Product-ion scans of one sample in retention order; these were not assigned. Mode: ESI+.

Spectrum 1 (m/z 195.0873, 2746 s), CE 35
+ (below 10%): 89.010 / 132.928 / 153.865
++ (10-40%): 177.158
+++ (above 40% of base peak): 138.042

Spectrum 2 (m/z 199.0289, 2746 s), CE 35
+ (below 10%): 69.005 / 72.032 / 81.044 / 92.988 / 94.935 / 110.957 / 121.011 / 135.109 / 140.992 / 163.107
++ (10-40%): 96.876 / 107.067 / 181.170
+++ (above 40% of base peak): 157.926

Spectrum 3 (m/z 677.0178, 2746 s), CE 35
+++ (above 40% of base peak): 505.086 / 573.780 / 641.041 / 657.341 / 660.639 / 662.763

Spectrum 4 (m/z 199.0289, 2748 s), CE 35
+ (below 10%): 78.877 / 80.915 / 114.026 / 121.073 / 123.042 / 125.015 / 138.892 / 163.148
++ (10-40%): 82.907 / 92.896 / 95.073 / 96.989 / 110.899 / 181.054
+++ (above 40% of base peak): 157.990

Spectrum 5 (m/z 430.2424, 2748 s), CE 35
+ (below 10%): 159.015 / 298.042
+++ (above 40% of base peak): 216.049

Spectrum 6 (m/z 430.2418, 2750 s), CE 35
+ (below 10%): 159.014 / 298.283 / 389.124
+++ (above 40% of base peak): 216.170

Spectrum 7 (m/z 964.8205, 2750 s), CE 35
++ (10-40%): 401.343 / 880.221 / 914.987 / 941.792
+++ (above 40% of base peak): 738.879 / 834.353 / 845.727 / 898.222

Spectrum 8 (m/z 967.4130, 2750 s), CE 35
++ (10-40%): 848.842 / 865.807 / 891.634 / 912.640 / 921.145
+++ (above 40% of base peak): 669.211 / 892.918 / 903.936 / 904.960 / 908.620 / 930.684

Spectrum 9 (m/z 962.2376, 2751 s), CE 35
+++ (above 40% of base peak): 694.183 / 944.056

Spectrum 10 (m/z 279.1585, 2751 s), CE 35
++ (10-40%): 149.071 / 167.025 / 261.270
+++ (above 40% of base peak): 204.850

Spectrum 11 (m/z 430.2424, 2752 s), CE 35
+ (below 10%): 298.333
+++ (above 40% of base peak): 216.079

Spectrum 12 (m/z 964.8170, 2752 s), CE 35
+++ (above 40% of base peak): 367.498 / 928.970

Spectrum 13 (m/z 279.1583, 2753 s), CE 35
+ (below 10%): 166.894
++ (10-40%): 148.957 / 261.044
+++ (above 40% of base peak): 204.799

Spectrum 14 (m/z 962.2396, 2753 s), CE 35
++ (10-40%): 600.201 / 763.618 / 942.228
+++ (above 40% of base peak): 885.837 / 932.642 / 944.479 / 953.124

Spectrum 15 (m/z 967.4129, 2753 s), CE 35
++ (10-40%): 943.489
+++ (above 40% of base peak): 900.860

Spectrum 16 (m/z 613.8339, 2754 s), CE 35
++ (10-40%): 415.738 / 558.041 / 572.341 / 584.931
+++ (above 40% of base peak): 267.077 / 461.443 / 516.881 / 542.245 / 553.262 / 554.407 / 561.017 / 567.960 / 571.229 / 595.247

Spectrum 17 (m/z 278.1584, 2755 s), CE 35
+ (below 10%): 167.043 / 233.099
++ (10-40%): 149.023 / 261.172
+++ (above 40% of base peak): 204.841

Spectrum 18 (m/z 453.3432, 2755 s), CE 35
+ (below 10%): 336.306
+++ (above 40% of base peak): 435.403

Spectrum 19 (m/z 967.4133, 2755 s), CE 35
++ (10-40%): 799.434 / 841.784 / 892.768 / 922.170 / 931.500
+++ (above 40% of base peak): 878.331 / 920.763 / 949.311

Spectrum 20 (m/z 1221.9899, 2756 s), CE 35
+ (below 10%): 878.163 / 879.215 / 978.935 / 991.033 / 1091.024
++ (10-40%): 890.141 / 978.179 / 989.993
+++ (above 40% of base peak): 1089.990

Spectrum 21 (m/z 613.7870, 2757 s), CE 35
++ (10-40%): 354.249 / 498.002 / 507.909 / 577.643 / 595.097 / 596.091
+++ (above 40% of base peak): 456.022 / 499.910 / 552.189 / 566.456 / 579.018 / 604.524

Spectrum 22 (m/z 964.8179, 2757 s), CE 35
++ (10-40%): 495.149 / 858.849 / 870.685 / 920.136
+++ (above 40% of base peak): 933.610 / 956.169

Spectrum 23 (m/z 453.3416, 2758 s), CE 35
+ (below 10%): 226.235 / 418.415
+++ (above 40% of base peak): 435.454

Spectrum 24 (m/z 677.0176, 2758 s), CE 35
++ (10-40%): 443.277 / 639.984 / 657.891
+++ (above 40% of base peak): 659.360

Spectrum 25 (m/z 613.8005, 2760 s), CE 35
++ (10-40%): 335.249 / 420.198 / 538.462 / 586.072 / 596.531 / 605.385
+++ (above 40% of base peak): 356.068 / 530.600 / 553.826 / 567.117 / 590.164 / 593.944 / 595.854

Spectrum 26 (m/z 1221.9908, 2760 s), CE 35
+ (below 10%): 421.060 / 758.124 / 766.079 / 857.972 / 877.620 / 879.168 / 889.945 / 970.111 / 979.058 / 991.105 / 1203.997 / 1213.364
++ (10-40%): 878.233 / 978.255 / 1091.264 / 1200.216
+++ (above 40% of base peak): 990.142 / 1090.102

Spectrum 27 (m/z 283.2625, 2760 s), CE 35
+ (below 10%): 94.973 / 109.134 / 135.129 / 149.112 / 225.026 / 227.173 / 239.164 / 242.038 / 273.934
++ (10-40%): 213.046 / 241.172 / 247.278
+++ (above 40% of base peak): 265.178

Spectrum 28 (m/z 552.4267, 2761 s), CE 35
++ (10-40%): 236.083 / 394.485 / 508.095 / 530.360 / 534.986 / 537.008
+++ (above 40% of base peak): 282.787 / 492.390 / 508.720 / 510.692 / 534.103

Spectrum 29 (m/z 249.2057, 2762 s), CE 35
++ (10-40%): 114.886 / 174.813 / 231.007
+++ (above 40% of base peak): 173.000

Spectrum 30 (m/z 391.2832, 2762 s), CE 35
+ (below 10%): 165.003 / 209.133 / 306.151 / 328.984 / 346.845 / 350.746
++ (10-40%): 150.009 / 167.000 / 167.956 / 260.721 / 374.252 / 375.401
+++ (above 40% of base peak): 149.036 / 278.991 / 279.972

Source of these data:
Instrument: LTQ-FT (Thermo Fisher Scientific)
This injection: a blank or control run
Data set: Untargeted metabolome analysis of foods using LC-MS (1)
